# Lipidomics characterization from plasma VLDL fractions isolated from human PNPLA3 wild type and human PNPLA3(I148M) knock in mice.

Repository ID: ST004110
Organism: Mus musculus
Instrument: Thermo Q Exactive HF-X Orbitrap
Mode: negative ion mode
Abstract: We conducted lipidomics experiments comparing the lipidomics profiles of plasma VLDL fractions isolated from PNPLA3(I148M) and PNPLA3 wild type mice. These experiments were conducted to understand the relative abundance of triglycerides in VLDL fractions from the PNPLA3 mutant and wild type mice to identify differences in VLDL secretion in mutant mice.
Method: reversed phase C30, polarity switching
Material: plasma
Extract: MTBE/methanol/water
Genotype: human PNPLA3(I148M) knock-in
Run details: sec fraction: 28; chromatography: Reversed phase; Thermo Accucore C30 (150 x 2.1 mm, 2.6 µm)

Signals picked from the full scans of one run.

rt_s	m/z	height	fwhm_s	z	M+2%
904	910.5207	9.3e4	5	-	-
904	280.0900	8.9e4	26	-	-
904	588.8362	8.4e4	35	-	-
906	249.9637	1.5e5	10	-	-
907	311.1693	8.3e4	49	-	-
907	383.1190	8.1e4	36	-	-
908	514.8942	8.8e4	8	-	-
910	838.5990	2.6e5	10	1	-
910	834.6047	1.2e5	13	1	-
910	262.9896	8.3e4	14	-	-
910	353.9549	7.9e4	13	-	-
910	249.0054	3.4e5	25	-	-
910	248.9451	2.8e5	11	-	-
911	764.5825	3.4e5	15	1	-
911	249.9637	1.3e5	10	-	-
913	634.8814	7.8e4	16	-	-
916	768.5566	2.8e5	8	1	-
916	700.5307	2.1e5	9	1	-
916	816.6153	1.1e5	14	-	-
916	249.1186	8.4e4	14	-	-
918	248.8307	1.1e5	18	-	-
918	315.0820	7.8e4	26	-	-
919	726.5458	8.7e4	13	-	-
919	249.2137	8.4e4	13	-	-
919	249.0019	3.0e5	27	-	-
919	912.5374	1.1e5	7	-	-
919	278.1110	7.8e4	9	-	-
920	844.5505	2.1e5	8	1	-
920	249.9638	1.4e5	7	-	-
921	280.9401	3.3e5	36	-	-
924	400.1090	8.1e4	27	-	-
925	224.9771	1.2e5	15	-	-
925	304.9145	9.6e4	61	-	-
926	212.9108	1.7e5	6	-	-
926	249.9638	1.5e5	5	-	-
926	249.1171	1.1e5	12	-	-
926	245.9891	8.6e4	19	-	-
926	218.0781	8.2e4	46	-	-
927	818.5336	1.6e5	7	1	-
927	225.8971	1.1e5	10	-	-
928	257.9396	2.3e5	21	-	-
928	912.5974	1.3e5	13	-	-
928	492.8564	7.8e4	18	-	-
929	350.8679	2.2e5	5	-	-
929	814.6009	2.0e5	17	-	-
929	562.8751	1.9e5	3	-	-
929	258.9165	1.2e5	4	-	-
929	882.6251	4.0e5	13	1	22
929	780.5564	9.7e4	5	-	-
930	249.9639	1.6e5	12	-	-
930	702.5464	1.3e5	9	-	-
930	278.1111	9.5e4	5	-	-
932	842.6228	1.1e5	11	-	-
933	296.9821	1.9e5	47	-	-
933	280.0901	9.4e4	13	-	-
935	897.6336	1.4e5	7	1	-
938	207.9310	1.8e5	6	-	-
938	285.9092	1.2e5	36	-	-
938	371.9020	1.0e5	7	-	-
938	385.1347	9.2e4	45	-	-
938	590.8984	7.9e4	51	-	-
939	358.8994	2.2e5	5	-	-
939	562.8749	1.6e5	6	-	-
939	236.9297	1.5e5	34	-	-
939	498.7854	1.3e5	6	-	-
939	225.8970	1.1e5	5	-	-
939	339.9046	1.1e5	19	-	-
939	403.0934	8.6e4	33	-	-
940	248.9405	3.0e5	33	-	-
940	656.8236	1.4e5	37	-	-
940	832.6521	8.3e4	11	-	-
942	249.9638	1.3e5	5	-	-
942	756.9463	8.0e4	16	-	-
943	906.6258	2.5e5	11	1	-
943	224.9742	1.4e5	36	-	-
943	874.5817	1.1e5	10	-	-
944	859.6283	2.4e5	9	-	-
944	688.9587	1.6e5	17	-	-
944	542.8554	1.0e5	16	-	-
944	610.8434	1.0e5	40	-	-
944	640.8106	9.9e4	82	-	-
945	427.9716	1.1e5	20	-	-
946	248.9448	3.0e5	30	-	-
946	685.5907	1.8e5	8	-	-
946	249.9639	1.2e5	4	-	-
946	794.6342	9.5e4	17	-	-
946	576.8827	9.0e4	53	-	-
946	494.8531	8.8e4	23	-	-
947	386.1302	1.2e5	55	-	-
947	248.7300	1.0e5	12	-	-
947	230.0977	8.2e4	29	-	-
947	245.9891	8.0e4	14	-	-
947	822.5817	7.8e4	11	-	-
947	456.8984	1.0e5	18	-	-
947	772.9591	1.0e5	21	-	-
947	556.8722	9.6e4	25	-	-
947	331.1131	9.3e4	33	-	-
948	778.5779	3.7e5	6	1	-
948	249.0060	3.5e5	5	-	-
948	248.9494	2.5e5	60	-	-
